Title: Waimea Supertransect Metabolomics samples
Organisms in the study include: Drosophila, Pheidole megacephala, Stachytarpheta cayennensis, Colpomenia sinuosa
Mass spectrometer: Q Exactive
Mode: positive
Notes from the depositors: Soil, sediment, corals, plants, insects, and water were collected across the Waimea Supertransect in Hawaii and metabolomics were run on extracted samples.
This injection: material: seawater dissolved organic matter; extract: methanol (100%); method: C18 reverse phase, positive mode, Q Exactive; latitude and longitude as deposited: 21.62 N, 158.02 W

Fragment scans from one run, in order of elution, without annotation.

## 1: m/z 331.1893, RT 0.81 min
peak 331.188 I=999 / peak 299.167 I=120 / peak 313.180 I=111 / peak 313.217 I=91 / peak 271.169 I=86 / peak 145.101 I=84 /
peak 121.101 I=74 / peak 119.086 I=74 / peak 285.184 I=73 / peak 107.086 I=72 / peak 93.070 I=68 / peak 133.101 I=67 /
peak 187.111 I=66 / peak 253.158 I=65 / peak 95.086 I=65 / peak 81.070 I=65 / peak 173.096 I=62 / peak 131.086 I=59 /
peak 105.070 I=59 / peak 257.153 I=58 / peak 161.096 I=58 / peak 299.100 I=55

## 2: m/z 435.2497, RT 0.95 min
peak 435.251 I=999 / peak 95.086 I=278 / peak 115.076 I=237 / peak 107.086 I=225 / peak 192.138 I=218 / peak 121.102 I=207 /
peak 119.086 I=194 / peak 123.081 I=185 / peak 185.096 I=180 / peak 145.102 I=166 / peak 193.142 I=152 / peak 237.037 I=144 /
peak 133.102 I=140 / peak 215.145 I=133 / peak 93.070 I=133 / peak 109.102 I=132 / peak 159.118 I=131 / peak 189.128 I=130 /
peak 161.096 I=119 / peak 111.081 I=117 / peak 261.912 I=117 / peak 163.147 I=108

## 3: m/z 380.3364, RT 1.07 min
peak 380.332 I=999 / peak 362.135 I=37 / peak 84.082 I=27 / peak 83.050 I=27 / peak 101.060 I=27 / peak 91.055 I=26 /
peak 85.029 I=26 / peak 98.061 I=22 / peak 119.086 I=22 / peak 190.108 I=22 / peak 124.077 I=21 / peak 236.151 I=21 /
peak 336.154 I=21 / peak 142.087 I=21 / peak 128.071 I=21 / peak 154.088 I=20 / peak 348.119 I=19 / peak 86.097 I=19 /
peak 336.273 I=18 / peak 107.086 I=18 / peak 130.087 I=18 / peak 81.071 I=17

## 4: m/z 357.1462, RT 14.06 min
peak 357.147 I=999 / peak 310.900 I=832 / peak 220.935 I=280 / peak 90.977 I=251 / peak 220.869 I=209 / peak 333.918 I=159 /
peak 260.865 I=142 / peak 288.923 I=117 / peak 292.916 I=116 / peak 221.876 I=95 / peak 269.900 I=92 / peak 274.904 I=88 /
peak 218.870 I=87 / peak 309.901 I=83 / peak 216.872 I=69 / peak 278.874 I=68 / peak 258.864 I=61 / peak 292.885 I=59 /
peak 328.910 I=59 / peak 220.845 I=51 / peak 232.868 I=50 / peak 238.876 I=48
